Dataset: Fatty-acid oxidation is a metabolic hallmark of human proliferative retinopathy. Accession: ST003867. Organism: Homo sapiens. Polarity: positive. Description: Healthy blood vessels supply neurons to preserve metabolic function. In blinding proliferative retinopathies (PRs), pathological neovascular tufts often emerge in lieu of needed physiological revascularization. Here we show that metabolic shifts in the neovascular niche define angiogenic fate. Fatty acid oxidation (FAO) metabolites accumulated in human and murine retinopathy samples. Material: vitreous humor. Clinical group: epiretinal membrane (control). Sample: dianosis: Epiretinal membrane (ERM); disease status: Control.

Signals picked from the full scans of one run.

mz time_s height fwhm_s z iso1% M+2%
144.982 374 2.8e7 3 1 4 47
74.096 375 2.9e6 4 - - -
268.191 376 1.1e7 4 1 16 1
158.027 377 3.0e6 4 - - -
271.274 377 2.2e6 4 1 15 -
304.154 378 2.1e6 22 - - -
74.096 380 3.1e6 5 - - -
144.982 381 5.3e6 11 - - -
74.096 382 3.2e6 3 - - -
74.096 385 3.3e6 4 - - -
365.105 387 1.6e6 8 1 12 2
74.096 389 3.7e6 7 - - -
304.154 390 1.7e6 4 - - -
114.066 390 1.5e6 2 - - -
453.344 391 2.1e7 4 1 26 3
227.175 391 2.7e6 4 2 28 -
475.325 391 1.5e6 4 1 23 4
100.112 391 1.4e6 2 1 9 -
124.087 392 2.3e6 9 1 7 -
171.149 392 2.6e6 24 - - -
100.112 393 2.2e6 3 1 6 -
115.069 393 1.7e7 2 1 2 -
114.064 393 3.2e6 4 - - -
86.071 393 1.6e6 2 - - -
268.154 394 2.1e7 5 1 14 1
289.047 394 2.1e6 6 1 12 42
136.048 394 6.0e7 5 1 4 -
249.107 394 1.3e7 4 1 7 -
114.064 394 3.7e6 2 - - -
115.069 395 2.4e7 3 1 2 -
227.125 395 1.7e7 4 1 8 -
115.063 395 6.1e6 4 1 5 -
114.066 396 5.4e8 5 1 3 -
284.186 396 8.8e6 4 1 14 1
214.090 397 1.2e7 43 - - -
188.071 397 6.8e6 4 1 11 -
205.097 397 4.6e6 4 1 10 -
101.071 397 2.2e6 13 - - -
74.096 398 4.9e6 6 - - -
144.982 399 1.6e6 3 1 4 -
101.071 399 2.1e6 6 1 5 -
760.585 403 3.1e6 4 1 44 11
758.570 403 1.7e6 4 1 45 -
276.159 403 4.7e6 4 1 16 1
74.096 404 5.8e6 3 - - -
117.066 404 1.7e6 3 1 3 -
329.316 404 1.5e6 4 1 18 -
74.096 405 5.8e6 2 - - -
101.071 405 2.0e6 6 - - -
74.096 407 6.4e6 4 - - -
114.066 408 3.4e6 3 - - -
166.086 408 2.1e6 2 - - -
124.087 408 1.6e6 10 - - -
120.081 408 1.4e6 2 - - -
174.136 409 3.5e6 2 - - -
198.185 409 2.0e6 16 - - -
166.086 410 1.9e7 2 1 10 -
210.050 410 3.7e6 4 1 7 -
120.081 411 1.3e7 2 1 8 -
128.131 411 8.1e6 3 1 8 -
173.130 411 1.9e6 4 1 7 3
127.125 411 1.7e6 3 - - -
174.136 411 1.8e7 4 1 9 -
218.100 411 2.7e6 4 1 9 -
120.081 412 1.1e7 3 1 9 -
128.131 412 7.8e6 4 1 8 -
136.076 413 1.4e6 2 1 9 -
74.096 414 6.7e6 8 - - -
301.285 414 4.2e6 4 1 16 1
74.096 415 6.6e6 2 - - -
182.081 415 5.5e6 4 1 10 -
226.045 415 3.2e6 4 1 9 -
165.055 415 2.1e6 4 1 8 -
136.076 415 1.5e6 3 1 8 -
101.071 418 2.1e6 12 - - -
74.096 422 7.4e6 5 - - -
132.102 423 1.6e6 2 - - -
86.096 424 5.6e6 2 - - -
86.096 425 6.3e6 2 1 6 -
132.102 426 1.3e7 5 1 0 -
176.066 426 3.9e6 4 1 6 -
86.096 426 6.5e6 3 1 6 -
74.096 427 7.2e6 2 - - -
198.185 430 2.0e6 20 - - -
192.160 430 2.1e7 4 1 0 1
193.163 430 2.1e6 4 1 4 -
74.096 431 7.8e6 2 - - -
150.058 431 2.6e6 5 1 5 4
74.096 432 1.1e7 5 - - -
74.096 433 1.3e7 2 - - -
132.102 433 5.6e6 4 - - -
176.066 433 1.9e6 5 1 7 -
74.096 434 1.7e7 3 1 0 -
74.096 434 1.7e7 2 1 0 -
74.096 437 1.2e7 3 - - -
158.964 437 2.0e6 2 - - -
165.113 437 1.4e6 5 1 8 -
226.951 437 9.2e6 2 1 20 -
90.977 437 2.3e6 2 - - -
294.939 439 4.5e6 2 - - -
192.159 439 2.3e6 4 1 9 -
90.977 439 5.6e7 2 - - -
214.141 439 2.4e6 4 1 9 -
226.951 440 2.9e8 2 - - -
158.964 441 1.1e8 4 1 2 1
430.914 441 5.4e7 6 1 7 2
634.876 441 1.4e7 5 1 10 4
294.939 441 1.3e7 5 1 4 -
702.863 441 1.1e7 5 1 11 4
770.851 441 9.9e6 5 1 13 5
90.977 442 8.8e7 3 1 1 -
362.926 442 5.1e7 6 1 5 2
498.901 442 2.6e7 5 1 7 3
566.889 442 1.8e7 5 1 8 4
227.955 442 1.1e7 5 1 1 -
228.955 442 3.5e6 6 - - -
158.964 442 1.2e8 6 1 2 1
226.946 442 2.8e6 5 - - -
90.977 445 2.7e7 3 - - -
269.126 446 4.4e6 4 1 13 -
74.096 446 3.9e6 3 - - -
88.076 446 3.3e6 2 - - -
247.144 446 1.4e6 4 1 17 -
165.113 446 1.9e6 4 1 8 -
88.076 447 1.2e7 2 1 5 -
74.096 448 4.1e6 4 - - -
88.076 448 1.3e7 3 1 4 -
158.027 448 2.1e6 4 - - -
162.050 449 3.2e6 2 - - -
198.185 449 2.0e6 9 - - -
165.113 449 1.8e6 6 - - -
158.964 450 3.4e6 4 - - -
298.025 450 5.9e6 5 1 7 1
80.131 450 2.9e6 2 - - -
72.081 451 1.3e7 3 1 5 -
162.050 451 1.2e7 4 1 5 -
118.086 452 1.4e7 3 1 6 -
72.081 452 1.3e7 2 1 5 -
126.136 452 9.0e6 5 1 5 1
170.100 452 4.5e6 5 1 5 1
369.098 452 2.6e6 4 1 11 1
377.149 452 1.9e6 4 1 13 2
118.086 453 1.1e7 2 1 7 -
126.136 453 8.7e6 3 1 5 1
80.131 453 6.4e6 4 1 4 -
306.075 453 2.1e6 6 1 8 2
74.096 456 3.9e6 15 - - -
165.113 456 1.8e6 9 - - -
171.149 456 1.6e6 32 - - -
198.185 456 2.1e6 9 - - -
158.027 457 2.2e6 13 - - -
122.924 459 1.6e6 2 - - -
212.852 460 2.2e6 2 - - -
190.912 460 1.5e6 2 1 3 -
122.924 462 2.9e7 5 1 1 15
206.886 462 1.2e7 4 1 2 21
290.847 462 8.3e6 4 1 3 30
274.873 462 4.1e6 5 1 3 21
212.852 462 2.7e6 3 - - -
190.912 462 1.7e6 3 1 2 13
181.962 463 1.3e6 2 - - -
122.924 463 2.4e7 2 1 1 19
74.096 464 2.8e6 3 - - -
120.066 464 1.7e6 2 - - -
195.977 465 3.9e6 6 1 4 14
181.962 465 3.1e6 5 1 3 14
120.066 465 1.9e6 2 1 4 -
106.050 465 1.4e6 3 1 3 -
158.027 466 2.1e6 8 - - -
120.066 467 1.6e6 3 - - -
320.076 468 1.5e6 4 1 11 6
282.120 468 2.4e6 5 1 11 -
198.185 468 2.1e6 9 - - -
165.967 470 2.6e6 2 1 4 18
90.055 471 1.8e6 2 - - -
165.967 471 3.6e6 4 1 3 13
149.993 472 1.3e6 4 1 3 7
90.055 472 3.3e6 3 1 3 -
134.019 473 1.6e6 5 1 3 -
120.102 475 2.7e6 3 1 5 -
74.096 476 4.2e6 7 1 5 -
100.076 476 1.5e6 3 - - -
214.090 476 1.1e7 28 - - -
246.170 476 3.0e6 5 1 12 -
158.027 476 2.3e6 8 - - -
74.096 477 4.0e6 3 1 5 -
100.076 477 1.7e6 5 1 5 -
74.096 479 3.5e6 3 - - -
147.076 482 3.0e6 2 - - -
130.050 483 1.4e7 2 - - -
151.048 485 1.4e7 2 - - -
152.032 485 1.0e7 2 - - -
158.027 485 2.6e6 9 - - -
169.058 486 6.8e7 3 1 0 1
185.032 486 2.1e7 3 1 5 7
214.090 486 1.2e7 6 - - -
131.053 486 4.4e6 5 1 2 -
207.014 486 3.5e6 4 - - -
359.091 486 3.2e6 8 - - -
198.185 486 2.2e6 17 - - -
